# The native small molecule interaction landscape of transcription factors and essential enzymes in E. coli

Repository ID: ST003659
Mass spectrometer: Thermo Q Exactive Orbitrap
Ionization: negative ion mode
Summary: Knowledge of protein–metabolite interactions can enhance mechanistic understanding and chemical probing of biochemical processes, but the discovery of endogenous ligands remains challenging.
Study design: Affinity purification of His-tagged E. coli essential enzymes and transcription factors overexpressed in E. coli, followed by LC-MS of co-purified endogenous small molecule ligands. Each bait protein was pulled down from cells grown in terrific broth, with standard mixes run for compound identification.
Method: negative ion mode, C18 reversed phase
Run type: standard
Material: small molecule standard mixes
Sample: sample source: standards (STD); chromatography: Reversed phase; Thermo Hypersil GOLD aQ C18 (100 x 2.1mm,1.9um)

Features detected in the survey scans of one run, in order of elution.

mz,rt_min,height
221.909,3.06,1.5e4
178.932,3.06,1.5e4
346.902,3.06,1.5e4
448.865,3.06,1.4e4
333.192,3.06,1.2e4
344.906,3.06,1.2e4
330.894,3.06,1.1e4
577.155,3.08,1.0e5
235.144,3.08,4.0e4
343.139,3.08,3.3e4
357.181,3.08,2.7e4
282.971,3.08,2.7e4
159.101,3.08,2.4e4
327.144,3.08,2.4e4
410.853,3.08,2.1e4
584.799,3.08,1.9e4
280.896,3.08,1.8e4
396.872,3.08,1.7e4
202.116,3.08,1.5e4
446.835,3.08,1.3e4
246.881,3.08,1.3e4
372.888,3.08,1.3e4
317.066,3.09,5.1e4
344.867,3.09,3.8e4
285.134,3.09,2.9e4
388.864,3.09,2.1e4
299.056,3.09,2.0e4
646.784,3.09,2.0e4
506.797,3.09,1.6e4
496.806,3.09,1.6e4
461.238,3.09,1.5e4
457.819,3.09,1.4e4
612.269,3.11,1.2e5
618.217,3.11,1.1e5
224.071,3.11,9.4e4
997.585,3.11,8.7e4
325.148,3.11,7.1e4
556.248,3.11,6.4e4
598.214,3.11,5.7e4
696.231,3.11,5.4e4
758.204,3.11,5.3e4
497.988,3.11,4.6e4
520.269,3.11,4.2e4
572.213,3.11,4.1e4
315.167,3.11,3.9e4
243.066,3.11,3.8e4
650.228,3.11,3.5e4
686.201,3.11,3.4e4
272.056,3.11,3.1e4
341.143,3.11,2.7e4
234.981,3.11,2.7e4
632.240,3.11,2.3e4
526.828,3.11,2.3e4
295.061,3.11,2.3e4
171.138,3.11,2.1e4
318.929,3.11,2.0e4
398.843,3.11,1.9e4
317.196,3.11,1.9e4
435.875,3.11,1.8e4
702.169,3.11,1.8e4
371.207,3.11,1.8e4
376.840,3.11,1.8e4
750.241,3.11,1.7e4
631.248,3.11,1.7e4
204.966,3.11,1.4e4
163.075,3.11,1.1e4
280.974,3.13,1.1e5
374.106,3.13,6.9e4
498.574,3.13,4.4e4
407.160,3.13,3.6e4
536.236,3.13,3.2e4
732.206,3.13,3.1e4
345.155,3.13,2.8e4
331.082,3.13,2.7e4
490.858,3.13,2.3e4
419.896,3.13,2.3e4
741.367,3.13,2.2e4
465.233,3.13,2.0e4
283.118,3.13,1.9e4
289.090,3.13,1.7e4
517.826,3.13,1.6e4
581.107,3.13,1.6e4
438.863,3.13,1.6e4
352.857,3.13,1.5e4
227.071,3.14,9.0e4
297.134,3.14,5.1e4
391.197,3.14,3.0e4
330.839,3.14,2.9e4
209.961,3.14,2.3e4
542.806,3.14,2.2e4
568.112,3.14,2.1e4
442.840,3.14,2.1e4
275.150,3.14,1.9e4
408.004,3.14,1.6e4
602.244,3.14,1.5e4
361.150,3.14,1.0e4
418.034,3.16,1.0e5
406.876,3.16,6.1e4
278.047,3.16,5.1e4
255.123,3.16,4.4e4
211.097,3.16,4.2e4
272.099,3.16,3.8e4
283.155,3.16,3.2e4
300.099,3.16,3.2e4
306.918,3.16,3.0e4
496.272,3.16,3.0e4
256.236,3.16,3.0e4
269.139,3.16,2.9e4
468.016,3.16,2.7e4
181.049,3.16,2.5e4
392.035,3.16,2.4e4
385.187,3.16,2.3e4
241.217,3.16,2.2e4
355.897,3.16,2.1e4
271.031,3.16,2.1e4
338.058,3.16,2.1e4
454.821,3.16,2.1e4
548.797,3.16,1.9e4
281.139,3.16,1.7e4
231.123,3.16,1.7e4
226.105,3.16,1.7e4
402.916,3.16,1.5e4
294.946,3.16,1.5e4
437.017,3.18,9.4e4
439.014,3.18,8.1e4
347.076,3.18,5.3e4
278.139,3.18,4.2e4
262.087,3.18,4.0e4
322.072,3.18,3.9e4
483.023,3.18,3.3e4
390.039,3.18,3.2e4
306.909,3.18,2.0e4
280.044,3.18,1.9e4
278.908,3.18,1.9e4
298.862,3.18,1.8e4
155.070,3.18,1.7e4
486.792,3.18,1.5e4
346.864,3.18,1.4e4
315.051,3.20,5.4e4
266.082,3.20,4.7e4
410.099,3.20,2.8e4
295.097,3.20,2.5e4
163.003,3.20,2.4e4
375.202,3.20,2.0e4
277.922,3.20,2.0e4
538.807,3.20,1.9e4
178.932,3.20,1.3e4
445.971,3.21,1.0e5
241.072,3.21,8.7e4
258.040,3.21,8.2e4
388.176,3.21,7.6e4
222.055,3.21,6.8e4
301.060,3.21,5.7e4
254.082,3.21,4.3e4
250.050,3.21,3.4e4
357.191,3.21,3.3e4
301.165,3.21,2.8e4
417.976,3.21,2.8e4
357.154,3.21,2.6e4
282.907,3.21,2.2e4
294.910,3.21,1.6e4
389.218,3.21,1.5e4
211.133,3.21,1.5e4
268.037,3.23,7.6e4
356.150,3.23,5.9e4
240.932,3.23,3.6e4
300.036,3.23,2.8e4
305.985,3.23,2.7e4
258.142,3.23,2.2e4
371.171,3.23,2.1e4
419.192,3.23,1.9e4
246.886,3.23,1.6e4
287.092,3.25,1.2e5
239.128,3.25,3.1e4
263.034,3.25,3.1e4
331.176,3.25,3.0e4
204.017,3.25,2.8e4
238.912,3.25,2.6e4
353.114,3.25,2.4e4
169.086,3.25,2.4e4
159.844,3.25,2.4e4
355.176,3.25,1.9e4
203.015,3.25,1.6e4
315.076,3.25,1.6e4
572.242,3.27,7.8e4
173.117,3.27,7.5e4
261.041,3.27,3.6e4
552.229,3.27,3.3e4
190.997,3.27,3.1e4
213.149,3.27,2.3e4
217.108,3.27,2.3e4
343.176,3.27,2.1e4
417.212,3.27,1.9e4
339.162,3.28,9.5e4
588.207,3.28,6.7e4
666.222,3.28,5.5e4
628.264,3.28,5.1e4
618.240,3.28,4.7e4
164.838,3.28,3.6e4
774.198,3.30,1.1e5
